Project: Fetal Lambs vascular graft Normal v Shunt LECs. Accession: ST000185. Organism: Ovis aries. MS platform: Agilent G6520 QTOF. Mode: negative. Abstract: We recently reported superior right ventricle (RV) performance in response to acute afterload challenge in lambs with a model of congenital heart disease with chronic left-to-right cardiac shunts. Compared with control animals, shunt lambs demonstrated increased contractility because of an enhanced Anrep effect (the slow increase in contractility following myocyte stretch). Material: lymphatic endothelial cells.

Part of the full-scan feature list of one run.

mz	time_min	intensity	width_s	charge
182.965	2.43	2.7e3	33	-
304.988	2.43	2.6e3	81	-
194.937	2.45	2.5e3	36	-
156.949	2.45	1.8e3	19	-
245.039	2.45	1.7e3	7	-
247.055	2.45	1.7e3	17	-
154.947	2.47	1.3e4	20	-
123.018	2.47	3.6e3	15	-
302.989	2.47	3.2e3	98	-
168.963	2.47	2.9e3	19	-
194.878	2.47	2.2e3	29	-
172.958	2.48	1.4e4	20	-
300.991	2.48	5.6e3	170	-
247.050	2.48	1.7e3	16	-
233.046	2.50	2.5e3	5	-
434.900	2.50	1.7e3	27	-
186.973	2.52	4.7e3	10	-
155.947	2.52	2.0e3	21	-
136.937	2.55	3.6e3	20	-
188.007	2.55	2.0e3	26	-
297.243	2.55	1.8e3	16	-
192.881	2.57	2.2e3	38	-
174.957	2.57	2.1e3	15	-
216.925	2.58	4.4e3	23	-
278.944	2.58	2.8e3	28	-
254.902	2.58	2.2e3	26	-
280.945	2.58	1.9e3	26	-
305.217	2.60	5.3e3	24	-
201.113	2.60	3.9e3	24	-
276.948	2.60	3.4e3	26	-
227.949	2.60	3.0e3	21	-
220.924	2.60	2.2e3	17	-
1010.027	2.60	2.1e3	31	-
232.928	2.60	1.9e3	21	-
210.958	2.60	1.7e3	11	-
119.036	2.62	5.6e4	29	-
325.185	2.62	5.2e3	23	-
295.228	2.62	2.6e3	25	-
855.978	2.62	2.4e3	28	-
291.199	2.63	5.0e3	25	1
218.923	2.63	3.4e3	24	-
277.197	2.63	2.7e3	21	-
171.102	2.63	2.4e3	26	-
287.973	2.63	2.4e3	20	-
293.189	2.63	2.1e3	26	-
297.244	2.63	2.0e3	10	-
143.107	2.65	5.1e3	224	-
115.076	2.65	4.0e3	29	-
727.993	2.65	2.0e3	44	-
233.045	2.65	1.8e3	8	-
229.947	2.65	1.8e3	15	-
205.902	2.65	1.7e3	18	-
151.055	2.67	1.8e5	12	1
966.998	2.67	9.9e4	24	1
982.992	2.67	7.1e4	24	1
955.972	2.67	6.1e4	23	1
121.044	2.67	2.3e4	11	-
281.248	2.67	2.3e4	27	1
279.233	2.67	1.4e4	26	1
137.039	2.67	1.1e4	14	-
1015.984	2.67	8.6e3	24	1
1072.057	2.67	5.1e3	11	1
311.169	2.67	5.1e3	23	1
120.038	2.67	4.5e3	27	-
1031.979	2.67	4.2e3	41	1
339.200	2.67	2.8e3	21	-
867.003	2.67	2.7e3	27	1
293.067	2.67	2.7e3	11	-
882.997	2.67	2.5e3	27	1
286.978	2.67	2.2e3	24	-
165.035	2.67	2.1e3	18	-
179.049	2.68	6.1e3	6	-
116.928	2.68	5.7e3	13	-
319.231	2.68	3.8e3	21	-
1008.025	2.68	2.5e3	29	-
994.031	2.68	2.5e3	27	-
129.091	2.68	2.4e3	35	-
361.011	2.68	2.2e3	26	-
297.153	2.68	2.0e3	24	-
173.958	2.70	1.7e3	9	-
233.154	2.72	8.6e4	3	1
235.179	2.72	8.9e3	5	-
794.948	2.73	1.9e3	5	-
894.946	2.73	1.7e3	6	-
193.028	2.87	2.1e3	13	-
179.014	3.05	4.0e3	118	-
235.011	3.17	4.4e3	18	-
193.032	3.17	2.0e3	7	-
193.033	3.25	2.2e3	6	-
207.068	3.27	9.0e3	227	-
192.993	3.27	2.7e3	35	-
421.226	3.38	1.7e4	13	1
321.210	3.38	2.7e3	13	1
285.100	3.42	1.8e3	43	-
194.937	3.43	1.8e3	17	-
307.196	3.45	2.2e3	15	1
337.208	3.47	2.3e3	12	1
293.179	3.50	9.5e3	14	-
353.200	3.52	1.8e3	8	-
309.176	3.53	1.7e3	17	-
349.205	3.58	2.5e3	16	1
279.163	3.58	1.8e3	16	-
232.925	3.60	1.7e3	93	-
250.145	3.62	5.1e3	12	1
235.009	3.62	4.5e3	30	-
339.199	3.65	2.9e3	19	-
305.216	3.65	1.8e3	56	-
265.147	3.67	1.2e4	16	-
253.082	3.68	5.7e3	11	-
202.987	3.68	1.9e3	54	-
325.184	3.73	6.8e3	19	1
266.151	3.73	1.9e3	18	-
248.974	3.78	2.5e4	81	-
121.033	3.80	1.7e3	59	-
339.327	3.82	2.9e3	18	-
311.168	3.83	5.3e3	20	-
187.007	3.83	1.8e3	34	-
239.068	3.87	2.0e3	7	-
410.854	3.88	1.8e3	11	-
239.065	3.90	1.9e3	9	-
297.153	3.95	2.1e3	14	-
135.970	3.95	1.7e3	104	-
311.295	3.98	8.1e3	23	1
297.274	3.98	1.9e3	8	-
187.009	4.03	1.8e3	12	-
265.149	4.05	1.9e3	6	-
121.033	4.08	1.8e3	18	-
285.092	4.13	1.7e3	7	-
297.276	4.15	2.5e3	14	-
285.270	4.17	8.5e3	28	-
202.987	4.22	2.1e3	8	-
241.071	4.22	1.7e3	25	-
251.096	4.27	7.9e3	24	-
283.265	4.30	3.8e5	26	1
379.251	4.30	4.8e3	26	-
282.252	4.30	2.8e3	203	-
269.248	4.32	1.1e4	29	-
171.102	4.38	3.2e3	34	-
270.251	4.40	2.1e3	32	-
187.097	4.40	1.8e3	32	-
193.036	4.47	2.0e3	5	-
187.008	4.47	1.7e3	23	-
257.239	4.50	5.0e3	31	-
297.247	4.50	2.1e3	10	-
304.989	4.52	1.7e3	9	-
255.233	4.58	2.6e5	30	1
351.221	4.58	3.7e3	16	1
295.229	4.58	1.8e3	32	-
263.035	4.60	3.1e3	122	-
297.243	4.63	2.6e3	36	-
241.217	4.65	9.3e3	34	-
305.221	4.65	1.7e3	14	-
232.923	4.67	1.7e3	22	-
175.043	4.78	1.7e4	221	-
116.962	4.80	2.4e3	229	-
242.219	4.80	1.7e3	33	-
228.205	4.85	3.9e3	33	-
311.169	4.85	1.9e3	31	-
193.031	4.87	2.1e3	16	-
227.201	4.95	2.4e4	34	-
313.217	4.95	2.1e4	30	-
233.046	4.98	2.0e3	11	-
314.220	5.00	5.4e3	29	1
304.236	5.07	3.1e3	29	-
213.186	5.13	2.9e3	21	-
302.220	5.13	2.1e3	56	-
303.232	5.17	1.4e4	30	-
301.216	5.18	9.3e3	56	-
176.045	5.23	2.4e3	216	-
299.201	5.25	2.8e4	32	1
265.146	5.33	1.9e3	8	-
193.002	5.45	3.4e3	6	-
325.187	5.47	1.9e3	34	-
199.170	5.48	8.1e3	42	-
248.974	5.52	2.6e4	108	-
285.184	5.60	1.7e3	30	-
232.924	5.68	2.2e3	80	-
192.993	5.72	3.7e3	107	-
135.971	5.72	2.2e3	60	-
233.046	5.72	1.9e3	10	-
282.253	5.78	2.0e3	11	-
293.181	5.82	1.7e3	35	-
304.988	5.90	1.8e3	81	-
313.180	6.08	1.7e3	19	-
284.267	6.18	2.0e3	38	-
182.964	6.22	1.8e3	35	-
207.009	6.27	7.8e3	228	-
232.925	6.27	1.7e3	23	-
193.029	6.28	2.6e3	19	-
179.013	6.30	4.3e3	112	-
291.198	6.30	1.7e3	141	-
982.020	6.32	1.8e4	229	-
880.021	6.32	6.8e3	229	-
171.138	6.32	4.4e3	271	-
311.170	6.32	2.1e3	50	-
254.900	6.32	1.8e3	61	-
244.966	6.33	4.1e3	265	-
325.184	6.35	2.3e3	60	-
305.218	6.35	2.0e3	71	-
978.977	6.35	1.8e3	220	-
122.967	6.42	1.9e3	116	-
202.987	6.43	2.0e3	8	-
187.008	6.48	2.3e3	27	-
265.148	6.48	2.1e3	13	-
980.018	6.50	5.4e5	229	1
240.969	6.50	1.2e4	265	-
221.023	6.50	9.9e3	229	-
242.967	6.50	6.7e3	266	1
217.002	6.50	5.8e3	231	-
263.036	6.50	3.1e3	102	-
1030.012	6.50	3.0e3	229	-
201.113	6.50	1.9e3	25	-
1008.023	6.50	1.7e3	76	-
408.859	6.52	2.4e3	132	-
969.003	6.52	1.9e3	132	-
968.002	6.70	8.3e3	411	-
202.987	6.72	1.8e3	13	-
311.169	6.73	2.2e3	103	-
282.252	6.75	2.3e3	197	-
171.138	6.77	5.1e3	70	-
227.203	6.77	2.4e3	11	-
199.169	6.78	2.7e3	75	-
247.057	6.78	1.7e3	10	-
233.044	6.85	2.8e3	28	-
247.053	6.85	1.8e3	9	-
410.855	6.85	1.7e3	38	-
605.997	6.87	1.7e3	102	-
254.901	6.93	1.7e3	46	-
194.934	6.93	1.7e3	9	-
157.123	6.97	1.1e4	32	1
285.099	7.03	1.7e3	9	-
217.003	7.05	4.9e3	199	-
323.012	7.05	1.7e3	17	-
257.154	7.07	1.7e3	32	-
232.923	7.08	1.8e3	19	-
135.971	7.08	1.8e3	213	-
187.008	7.10	1.9e3	65	-
151.055	7.12	2.5e3	96	-
291.198	7.12	1.7e3	115	-
136.936	7.13	1.9e3	94	-
247.055	7.15	1.8e3	21	-
119.036	7.18	3.0e4	529	-
242.967	7.18	6.2e3	184	-
201.025	7.18	5.8e3	120	-
300.991	7.18	4.2e3	119	-
263.036	7.18	2.9e3	45	-
967.000	7.25	3.9e4	437	-
265.148	7.27	2.2e3	85	-
256.236	7.30	2.6e3	138	-
176.045	7.32	2.5e3	190	-
143.107	7.35	8.2e3	23	-
233.044	7.37	2.5e3	62	-
305.217	7.37	2.3e3	84	-
1033.987	7.37	1.7e3	125	-
182.964	7.38	2.0e3	116	-
280.238	7.38	1.7e3	10	-
278.944	7.38	1.7e3	89	-
706.994	7.40	1.7e3	97	-
302.989	7.43	3.0e3	109	-
281.248	7.45	1.1e4	241	-
240.969	7.45	9.8e3	191	-
207.068	7.45	9.8e3	196	-
957.969	7.45	7.1e3	96	-
59.014	7.45	3.4e3	146	-
201.113	7.47	1.9e3	55	-
243.968	7.47	1.7e3	108	-
175.043	7.48	1.9e4	254	-
1015.985	7.52	3.4e3	112	-
235.035	7.52	2.9e3	7	-
325.185	7.52	2.5e3	91	-
304.987	7.52	2.0e3	61	-
284.267	7.52	1.9e3	140	-
194.936	7.52	1.8e3	22	-
955.971	7.53	2.0e4	113	-
255.233	7.53	1.3e4	240	-
996.010	7.53	7.3e3	119	-
279.232	7.53	6.6e3	246	-
1031.979	7.53	2.6e3	125	-
187.005	7.53	1.8e3	12	-
129.092	7.55	3.7e3	14	-
248.973	7.57	2.2e4	338	-
982.992	7.60	3.0e4	125	1
956.974	7.60	4.5e3	107	-
227.201	7.60	2.6e3	184	-
958.973	7.60	1.8e3	102	-
283.264	7.62	8.0e3	253	-
263.036	7.63	3.0e3	82	-
244.966	7.68	4.4e3	179	-
179.013	7.68	3.8e3	144	-
997.014	7.68	2.1e3	112	-
202.987	7.68	1.8e3	23	-
410.856	7.68	1.7e3	17	-
1010.026	7.70	2.4e3	76	-
115.076	7.72	4.6e3	14	1
994.031	7.73	2.0e3	84	1
254.901	7.73	1.8e3	105	-
978.979	7.75	1.7e3	108	-
207.008	7.83	7.0e3	188	-
242.176	7.85	1.4e4	13	1
201.113	7.87	1.7e3	92	-
221.021	7.92	9.5e3	180	1
304.986	7.92	1.8e3	27	-
244.968	7.95	3.5e3	9	-
121.030	8.28	7.3e3	14	1
199.170	8.28	2.2e3	219	-
202.987	8.30	1.9e3	14	-
232.925	8.42	1.7e3	23	-
233.044	8.47	2.3e3	53	-
193.001	8.48	4.0e3	17	-
325.185	8.52	1.9e3	46	-
192.996	8.62	3.4e3	7	-
193.000	8.72	3.7e3	9	-
256.237	8.83	2.1e3	151	-
192.994	8.96	4.1e3	13	-
263.036	8.96	2.3e3	50	-
120.038	9.08	2.5e3	286	-
192.998	9.21	4.8e3	51	-
235.006	9.23	6.3e3	239	-
232.924	9.25	2.0e3	80	-
179.012	9.50	2.4e3	13	-
233.044	9.68	2.0e3	62	-
192.994	9.70	4.4e3	14	-
1031.977	9.70	1.9e3	35	-
179.001	9.71	2.3e3	9	-
207.001	9.90	4.9e3	17	-
300.992	9.91	1.7e3	25	-
192.995	9.93	4.4e3	16	-
235.004	10.01	4.7e3	10	-
263.036	10.01	1.8e3	152	-
282.251	10.03	1.8e3	80	-
227.201	10.05	1.9e3	108	-
221.007	10.06	6.6e3	18	-
221.004	10.10	7.1e3	24	-
192.998	10.10	3.7e3	7	-
192.995	10.28	4.3e3	295	-
207.004	10.40	5.2e3	30	-
179.011	10.51	2.0e3	81	-
207.005	10.88	4.2e3	10	-
221.002	11.10	6.7e3	26	-
206.972	11.10	5.1e3	35	-
207.004	11.36	4.2e3	11	-
98.952	11.41	1.9e3	40	-
228.932	11.43	2.3e3	56	-
122.967	11.45	5.5e3	120	-
221.020	11.48	5.7e3	67	-
116.962	11.48	3.3e3	112	-
141.016	11.50	5.7e3	88	1
176.987	11.55	2.2e3	12	-
206.972	11.58	5.3e3	29	-
188.939	11.60	8.2e3	93	-
178.978	11.63	2.8e3	257	-
207.002	11.75	4.3e3	46	-
294.903	11.75	2.5e3	58	-
176.986	11.75	2.4e3	14	-
866.006	11.93	4.0e3	292	1
966.001	11.98	1.4e5	329	-
176.988	12.00	1.9e3	23	-
206.972	12.35	5.4e3	58	-
221.000	12.78	6.7e3	8	-
179.010	12.78	1.8e3	72	-
220.989	12.88	7.5e3	8	-
221.019	12.88	5.2e3	8	-
221.000	12.96	7.0e3	7	-
207.002	12.96	3.9e3	27	-
207.004	13.08	3.6e3	4	-
206.972	13.10	4.0e3	6	-
221.003	13.43	6.7e3	16	-
179.012	13.55	1.7e3	16	-
662.100	13.60	1.1e4	13	1
242.968	13.60	2.5e3	15	-
540.052	13.61	1.8e4	13	1
562.034	13.61	3.6e3	14	1
207.000	13.81	4.0e3	37	-
242.966	13.91	2.8e3	73	-
221.007	13.95	6.4e3	41	-
248.972	14.06	8.4e3	180	-
179.012	14.15	1.8e3	14	-
207.006	14.25	4.1e3	54	-
179.003	14.36	1.7e3	9	-
179.012	14.48	2.0e3	11	-
242.966	14.53	2.9e3	72	-
221.012	14.56	6.3e3	41	-
221.015	14.80	5.8e3	7	-
232.924	14.88	5.4e3	138	1
192.993	15.03	4.0e3	6	-
179.007	15.13	2.1e3	6	-
306.076	15.18	2.1e3	23	-
143.109	15.18	1.7e3	10	-
179.012	15.20	2.3e3	34	-
192.996	15.21	4.0e3	12	-
171.138	15.21	1.7e3	107	-
265.148	15.25	1.7e3	44	-
179.009	15.35	2.4e3	15	-
272.883	15.43	2.6e3	49	-
309.101	15.45	2.2e3	21	-
292.891	15.51	2.5e3	113	-
194.906	15.53	5.7e3	54	-
235.005	15.55	6.1e3	337	-
249.013	15.56	4.8e3	91	-
120.038	15.70	2.0e3	292	-
